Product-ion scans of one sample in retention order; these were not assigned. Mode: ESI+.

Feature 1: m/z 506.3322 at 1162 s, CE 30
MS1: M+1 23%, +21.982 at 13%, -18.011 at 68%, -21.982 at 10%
264.4155 | 16
202.0399 | 15
88.1119 | 100
86.6292 | 14
69.6940 | 14
56.7639 | 14

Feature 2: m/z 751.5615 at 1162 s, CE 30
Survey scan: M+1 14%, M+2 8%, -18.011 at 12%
717.9008 | 6
690.5250 | 5
570.2431 | 5
506.4389 | 6
168.1361 | 5
125.9807 | 5
89.1159 | 8
88.1120 | 100

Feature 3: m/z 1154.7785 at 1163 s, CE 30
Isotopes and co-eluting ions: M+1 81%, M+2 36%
799.4659 | 100
716.5667 | 69
657.3951 | 86
163.4821 | 78

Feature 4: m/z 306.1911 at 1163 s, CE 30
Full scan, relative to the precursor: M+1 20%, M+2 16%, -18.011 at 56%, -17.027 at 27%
275.0056 | 92
192.3236 | 84
141.8816 | 81
109.4986 | 81
86.3956 | 95
84.8218 | 77
73.9416 | 80
50.4532 | 100

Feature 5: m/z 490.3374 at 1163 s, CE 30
131.9154 | 17
102.1278 | 30
88.1120 | 100
59.0603 | 34

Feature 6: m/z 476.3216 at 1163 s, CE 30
277.1876 | 35
233.8444 | 31
207.1232 | 30
102.1275 | 57
88.1120 | 100

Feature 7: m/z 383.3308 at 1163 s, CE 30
383.3315 | 100
265.2872 | 20
232.9936 | 17
109.1008 | 19
88.1119 | 32

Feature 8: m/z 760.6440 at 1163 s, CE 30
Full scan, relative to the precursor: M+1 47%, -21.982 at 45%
321.1941 | 59
184.0734 | 75
133.0860 | 89
92.9964 | 59
89.0603 | 100

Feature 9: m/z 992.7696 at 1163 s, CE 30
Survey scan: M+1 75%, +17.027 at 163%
332.0446 | 100
214.0173 | 90

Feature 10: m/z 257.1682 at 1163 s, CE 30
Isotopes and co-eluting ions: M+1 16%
257.1672 | 100
175.0898 | 19
114.0684 | 14
105.0659 | 14
99.9156 | 15

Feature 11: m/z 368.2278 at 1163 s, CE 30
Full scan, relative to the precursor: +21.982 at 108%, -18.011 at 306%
308.5750 | 100
77.7107 | 87
70.4345 | 85
55.9918 | 90

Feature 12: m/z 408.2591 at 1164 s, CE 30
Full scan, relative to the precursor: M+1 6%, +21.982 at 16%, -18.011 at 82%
195.1234 | 100
179.9292 | 76
104.8736 | 88
89.0596 | 98
88.1121 | 85

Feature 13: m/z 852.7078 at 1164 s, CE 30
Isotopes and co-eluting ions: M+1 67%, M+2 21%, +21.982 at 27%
814.9016 | 94
709.8740 | 86
196.7402 | 97
184.0730 | 94
143.2473 | 100
107.6958 | 83

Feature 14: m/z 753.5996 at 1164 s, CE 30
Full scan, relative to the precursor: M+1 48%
753.6031 | 100
527.4041 | 13
513.3896 | 10
505.4269 | 11
184.0742 | 14
177.2070 | 9
132.9935 | 9
128.8897 | 8

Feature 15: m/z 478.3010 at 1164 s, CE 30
88.1119 | 100

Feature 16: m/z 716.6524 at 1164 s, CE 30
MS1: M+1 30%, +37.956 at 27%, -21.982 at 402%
569.3347 | 86
184.0727 | 98
91.0162 | 100

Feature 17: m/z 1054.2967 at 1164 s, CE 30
462.9375 | 51
359.0267 | 56
355.0698 | 100
299.0627 | 72
285.0105 | 51
281.0531 | 64
239.0969 | 56
225.0441 | 64
221.0849 | 83
165.9514 | 41
149.0448 | 71
117.9711 | 43

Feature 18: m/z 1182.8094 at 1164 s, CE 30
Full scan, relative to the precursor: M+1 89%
297.5689 | 95
172.9503 | 92
142.6059 | 100

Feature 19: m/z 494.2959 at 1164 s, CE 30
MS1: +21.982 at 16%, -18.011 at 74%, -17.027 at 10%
302.8630 | 28
197.8028 | 33
136.1087 | 29
102.1277 | 100
88.1120 | 75

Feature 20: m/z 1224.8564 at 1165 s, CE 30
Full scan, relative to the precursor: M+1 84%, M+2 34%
741.7773 | 92
600.4110 | 100
230.8532 | 81
132.9161 | 85

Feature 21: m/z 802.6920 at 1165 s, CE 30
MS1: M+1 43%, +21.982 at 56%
783.6082 | 69
765.7744 | 75
710.1955 | 85
453.2113 | 81
448.5094 | 74
184.0737 | 100

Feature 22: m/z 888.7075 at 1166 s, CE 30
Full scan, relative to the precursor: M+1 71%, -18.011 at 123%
645.4941 | 72
569.4698 | 86
381.3622 | 67
203.9179 | 69
184.0731 | 100
165.9486 | 67
135.1180 | 83
133.1003 | 82

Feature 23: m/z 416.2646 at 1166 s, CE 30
273.6002 | 15
193.0800 | 18
88.1120 | 100

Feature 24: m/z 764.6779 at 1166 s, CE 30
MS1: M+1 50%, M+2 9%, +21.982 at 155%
102.1275 | 100

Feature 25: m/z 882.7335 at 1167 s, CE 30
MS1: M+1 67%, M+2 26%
882.7204 | 100
433.0971 | 76
317.9228 | 78
193.8006 | 71

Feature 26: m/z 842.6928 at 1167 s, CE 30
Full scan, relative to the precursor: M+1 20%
589.3111 | 93
559.2405 | 100
490.1375 | 90
398.7402 | 89
197.0815 | 100

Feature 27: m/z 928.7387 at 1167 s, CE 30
682.7580 | 98
366.9197 | 100
246.6169 | 87
242.7138 | 95
167.3218 | 77
110.2242 | 85
102.1940 | 77

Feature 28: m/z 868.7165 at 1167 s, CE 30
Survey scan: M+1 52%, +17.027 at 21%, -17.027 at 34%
476.7903 | 63
353.8060 | 66
240.1477 | 71
133.0759 | 100

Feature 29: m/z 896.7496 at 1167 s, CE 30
576.4995 | 13
184.0743 | 18
182.2157 | 12
102.1276 | 100

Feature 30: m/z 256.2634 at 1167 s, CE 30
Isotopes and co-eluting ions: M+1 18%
256.2639 | 100
194.0111 | 11
63.0050 | 9

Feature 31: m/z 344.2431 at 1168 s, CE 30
236.7014 | 23
205.9089 | 19
130.3015 | 18
101.0228 | 20
88.1119 | 100
78.2104 | 20
71.5604 | 18
60.1596 | 16
56.8424 | 20

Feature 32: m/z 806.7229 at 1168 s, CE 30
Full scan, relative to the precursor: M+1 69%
680.9057 | 48
184.0731 | 69
137.0771 | 37
88.1119 | 100

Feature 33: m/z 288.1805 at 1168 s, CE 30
227.2005 | 26
106.0862 | 100
88.0756 | 51

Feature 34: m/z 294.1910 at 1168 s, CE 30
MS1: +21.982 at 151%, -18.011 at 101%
278.8615 | 72
251.9613 | 70
206.2363 | 80
167.9440 | 75
165.8675 | 78
162.1606 | 79
151.0177 | 76
129.1554 | 77
92.0604 | 71
90.0288 | 100
71.0452 | 78
66.0985 | 75
65.9298 | 74
54.9175 | 91

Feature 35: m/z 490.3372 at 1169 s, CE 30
102.1280 | 19
88.1116 | 100
84.8160 | 19
59.0605 | 26

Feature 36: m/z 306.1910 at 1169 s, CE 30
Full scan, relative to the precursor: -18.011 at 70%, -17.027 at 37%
296.5624 | 100
183.4116 | 79
165.3330 | 89
162.7214 | 79
153.5854 | 86
115.0079 | 91
74.9722 | 97
66.9287 | 81
57.7372 | 88
56.3438 | 72

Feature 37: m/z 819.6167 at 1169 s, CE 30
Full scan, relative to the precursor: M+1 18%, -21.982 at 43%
819.6223 | 100
512.1306 | 66
303.1606 | 68
102.1280 | 89
89.0593 | 62

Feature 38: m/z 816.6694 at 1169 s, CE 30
184.0725 | 40
90.8464 | 100

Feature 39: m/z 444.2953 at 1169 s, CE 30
102.1274 | 37
88.1117 | 100
74.0964 | 26
59.0605 | 22

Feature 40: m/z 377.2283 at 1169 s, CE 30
357.4463 | 34
189.4261 | 37
177.7266 | 37
104.8312 | 37
80.1167 | 35
78.9058 | 39
59.0603 | 100

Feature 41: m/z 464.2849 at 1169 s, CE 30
266.2216 | 8
88.1121 | 24
81.6276 | 9
74.0964 | 100
59.4385 | 9
56.1315 | 9

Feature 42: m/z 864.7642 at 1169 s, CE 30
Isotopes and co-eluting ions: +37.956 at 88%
536.0759 | 82
527.7685 | 96
497.2032 | 84
329.8418 | 87
295.3161 | 85
184.0730 | 100
111.0622 | 85

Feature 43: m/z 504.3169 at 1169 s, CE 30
378.5891 | 28
114.8976 | 20
102.1276 | 39
88.1116 | 100
56.8454 | 22
53.5863 | 20

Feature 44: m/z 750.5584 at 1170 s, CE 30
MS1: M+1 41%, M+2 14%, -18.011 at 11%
88.1119 | 100

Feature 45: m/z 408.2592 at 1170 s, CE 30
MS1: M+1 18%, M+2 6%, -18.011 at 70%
360.3495 | 67
195.1212 | 100
102.1270 | 77
88.1117 | 81

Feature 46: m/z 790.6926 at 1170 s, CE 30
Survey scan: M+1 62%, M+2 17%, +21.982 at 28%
216.1233 | 47
204.8029 | 41
184.0732 | 100
133.0855 | 67
92.0491 | 40
89.0595 | 53

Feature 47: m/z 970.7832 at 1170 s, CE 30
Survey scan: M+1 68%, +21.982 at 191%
677.0535 | 17
563.4998 | 100
539.7025 | 16
413.7475 | 15
310.3100 | 25
305.7740 | 17

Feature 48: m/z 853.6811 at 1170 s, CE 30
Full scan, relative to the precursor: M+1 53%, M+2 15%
232.1167 | 98
209.0224 | 100

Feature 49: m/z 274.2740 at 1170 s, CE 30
274.2733 | 100
239.1263 | 12
211.1338 | 18
107.9095 | 13

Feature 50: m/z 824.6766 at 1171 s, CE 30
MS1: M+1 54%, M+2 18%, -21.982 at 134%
465.8378 | 72
184.0752 | 100
180.3989 | 66
97.9642 | 67

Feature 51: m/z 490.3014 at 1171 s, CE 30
243.2082 | 21
211.9985 | 24
167.9400 | 24
88.1119 | 100

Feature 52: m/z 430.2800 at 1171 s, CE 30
399.2216 | 20
102.1280 | 25
88.1118 | 100
83.0565 | 21

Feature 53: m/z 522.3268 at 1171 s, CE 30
369.1439 | 47
329.2564 | 46
216.8060 | 49
126.1262 | 45
117.9607 | 42
102.1275 | 47
88.1121 | 100
59.9318 | 40

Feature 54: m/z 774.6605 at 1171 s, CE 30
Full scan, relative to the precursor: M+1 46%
772.0082 | 31
545.4593 | 42
533.4594 | 71
531.4424 | 80
517.4274 | 100
505.4240 | 80
297.2422 | 38
184.0736 | 59
135.1166 | 51
123.1166 | 32
121.1014 | 67
109.1013 | 60
97.1014 | 27
95.0856 | 70

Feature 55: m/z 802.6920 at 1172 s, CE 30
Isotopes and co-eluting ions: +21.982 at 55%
357.2434 | 29
184.0739 | 100

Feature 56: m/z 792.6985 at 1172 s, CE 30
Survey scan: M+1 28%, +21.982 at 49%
361.8818 | 82
189.3354 | 88
170.5424 | 100
89.5136 | 85

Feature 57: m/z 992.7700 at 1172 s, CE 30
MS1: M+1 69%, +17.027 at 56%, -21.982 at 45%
983.1429 | 100
282.2764 | 81
245.8827 | 92
182.4134 | 73

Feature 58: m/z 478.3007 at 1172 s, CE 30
88.1119 | 100

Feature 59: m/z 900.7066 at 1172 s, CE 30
441.8510 | 92
252.7163 | 100
240.9005 | 95
184.0728 | 93

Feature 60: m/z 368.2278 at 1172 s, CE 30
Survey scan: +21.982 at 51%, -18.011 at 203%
326.0245 | 92
108.9971 | 100
62.1886 | 92
57.0070 | 97

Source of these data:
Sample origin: Caenorhabditis elegans
Acquired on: Thermo Orbitrap ID-X Tribrid
Genotype: osm-8(dr170) mutant
Medium: NGM plates with OP50, 51 mM NaCl
Material: whole worms (day 1 adults)
Method: positive mode lipidomics, C18
Time: day 1 adult
Sample: sample source: C.Elegans tissue
Title: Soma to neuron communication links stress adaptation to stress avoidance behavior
